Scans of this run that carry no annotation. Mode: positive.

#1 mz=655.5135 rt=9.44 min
655.517	100.0
653.532	8.2
653.485	5.0
653.387	3.6
652.583	9.5
652.521	5.9
597.411	3.5
455.326	4.6
453.296	6.4
441.234	4.3
439.405	3.8
426.312	3.7
425.381	3.4
397.306	4.7
397.251	3.7
384.322	5.0
383.308	4.5
340.109	5.0
338.111	21.6
337.104	14.7
337.009	3.5
323.259	4.6
315.266	3.4
301.226	3.4
279.214	3.2
278.242	5.2
257.188	5.9
217.130	5.4
211.068	5.0
197.150	3.3
170.123	6.2
155.141	3.5
149.126	3.2
140.105	3.6
117.096	3.5
95.075	4.3

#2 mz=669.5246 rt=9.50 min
669.530	100.0
667.528	5.5
666.572	4.0
653.575	3.3
653.312	3.3
547.342	3.2
503.292	3.4
469.344	3.5
467.345	3.3
455.337	3.3
443.333	3.7
441.302	5.1
439.363	6.0
439.338	4.0
426.337	4.5
425.189	5.5
423.371	4.4
413.294	3.5
412.377	6.6
385.209	4.2
366.143	3.8
365.142	6.7
365.073	5.1
325.146	4.1
297.225	4.0
296.198	4.1
286.259	3.3
267.159	4.0
264.274	5.5
255.154	4.4
255.129	3.4
241.198	5.0
228.200	7.1
214.148	4.0
169.111	3.9
111.045	4.6

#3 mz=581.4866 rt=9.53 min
581.479	100.0
579.495	11.8
579.392	8.3
578.593	5.8
578.493	7.2
565.493	6.3
564.504	6.2
562.341	6.2
525.445	8.3
525.405	7.8
518.449	4.4
477.266	4.4
411.354	10.4
410.415	6.2
391.274	5.4
365.122	4.7
338.091	4.5
337.092	8.7
299.256	32.1
299.225	5.4
299.198	5.6
284.268	6.5
282.221	8.7
281.243	23.8
263.237	17.7
256.224	7.4
254.206	6.6
245.229	5.2
229.218	5.7
207.202	7.0
197.140	7.4
175.146	6.3
137.100	4.4
121.098	6.9
111.118	6.6
97.099	5.4

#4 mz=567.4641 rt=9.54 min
567.460	100.0
565.557	3.6
565.523	3.5
565.444	1.1
550.460	2.0
548.494	1.2
527.317	1.5
469.366	2.3
468.698	2.2
457.373	1.6
399.340	1.3
395.371	2.0
385.299	1.5
366.338	1.0
342.262	1.9
339.118	1.9
327.331	2.2
324.342	1.6
313.263	1.9
312.308	1.4
311.303	2.2
310.307	2.1
299.249	1.1
297.247	1.5
284.287	2.0
283.293	1.6
281.212	2.0
280.264	2.0
279.250	1.9
267.292	2.3
265.220	1.8
251.197	1.5
228.190	2.4
165.047	1.8
127.074	2.5
96.088	1.8

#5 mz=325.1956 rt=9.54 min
325.195	100.0
323.202	22.3
305.278	18.3
289.098	21.1
267.126	17.1
213.093	21.5
169.060	13.5
168.001	26.3

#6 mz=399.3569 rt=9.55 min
399.357	100.0
397.429	7.2
397.406	8.9
397.346	14.8
397.290	9.1
397.247	7.2
381.392	6.6
381.336	9.3
368.261	6.8
338.350	8.2
338.145	10.8
327.325	7.2
313.291	9.1
259.194	11.6
245.217	7.4
243.205	10.6
241.202	10.4
227.140	11.4
218.158	5.1
191.150	11.4
191.116	12.5
165.154	10.6
163.147	12.5
163.057	7.0
129.062	18.4
123.103	10.4
119.081	9.5
95.088	13.5

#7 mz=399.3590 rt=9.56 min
399.362	100.0
397.396	9.4
397.329	17.5
397.288	8.4
381.362	13.8
381.336	9.9
341.318	10.4
339.071	13.0
316.308	9.9
304.299	8.1
303.302	9.7
299.244	13.0
299.139	3.1
287.295	20.6
262.228	10.4
248.244	7.3
242.206	14.1
233.191	18.0
229.192	14.1
228.162	15.1
219.208	15.1
215.088	4.2
189.149	13.6
187.125	11.5
177.126	6.3
175.141	12.0
173.137	13.0
162.135	16.4
151.135	10.4
106.062	21.4
97.060	24.3
95.085	8.9
93.061	9.7

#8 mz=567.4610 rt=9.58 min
567.456	100.0
565.599	3.8
565.569	3.0
565.518	3.2
565.446	1.6
565.151	2.4
564.500	7.0
547.908	2.1
544.900	3.4
413.393	2.2
409.385	5.3
385.275	1.4
365.807	1.4
327.340	4.8
323.242	4.7
311.325	4.2
310.294	7.7
309.319	1.3
299.242	4.8
284.282	8.3
283.283	5.8
282.275	15.7
281.275	5.6
267.198	5.6
261.185	5.6
247.159	5.8
225.167	6.5
225.128	5.8
175.114	7.9
172.959	6.1
155.181	7.8
95.091	10.1

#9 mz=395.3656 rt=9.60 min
393.355	51.1
393.212	45.4
377.321	87.2
377.270	59.3
337.100	100.0
207.196	69.7
199.137	41.9
195.130	77.9
193.121	50.0
173.135	66.3
147.078	40.7
133.098	30.2
127.110	98.8
111.123	24.4

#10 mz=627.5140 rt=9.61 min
627.507	13.4
625.505	100.0
625.422	16.9
482.356	7.8
481.380	34.1
467.410	16.2
466.392	13.8
465.386	24.7
453.344	15.3
437.373	20.8
437.344	22.7
427.349	9.9
426.326	10.7
426.279	8.4
425.322	10.2
412.348	31.4
411.346	48.8
409.331	21.3
409.287	20.4
398.287	7.6
397.294	25.4
384.312	11.9
383.310	36.7
382.314	7.7
381.302	18.0
258.213	7.4
233.178	8.0
232.116	8.7
197.156	11.9
184.177	7.8
183.177	13.8
127.115	13.0
109.096	10.2
105.072	8.8
95.087	13.2
93.067	7.6

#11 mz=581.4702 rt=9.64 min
581.475	100.0
579.492	7.7
579.419	14.9
564.519	3.8
563.510	8.7
562.507	5.2
562.457	3.7
532.490	4.6
411.353	4.0
392.349	4.1
355.277	5.2
351.234	3.5
267.162	3.7
264.262	11.2
263.221	5.0
262.258	12.7
253.199	6.0
228.183	4.7
195.093	3.5
175.154	7.2
123.110	11.4
120.092	8.9
117.092	10.6

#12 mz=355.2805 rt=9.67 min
355.277	100.0
353.278	11.9
290.065	22.5
260.056	10.3
177.082	24.2
160.064	4.6
151.145	18.9

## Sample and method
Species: Homo sapiens
Instrument: maXis
Material: skin swab
Treatment: decomposition of donor body outdoors
Method: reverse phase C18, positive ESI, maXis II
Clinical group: deceased
Extract: 80% methanol
Data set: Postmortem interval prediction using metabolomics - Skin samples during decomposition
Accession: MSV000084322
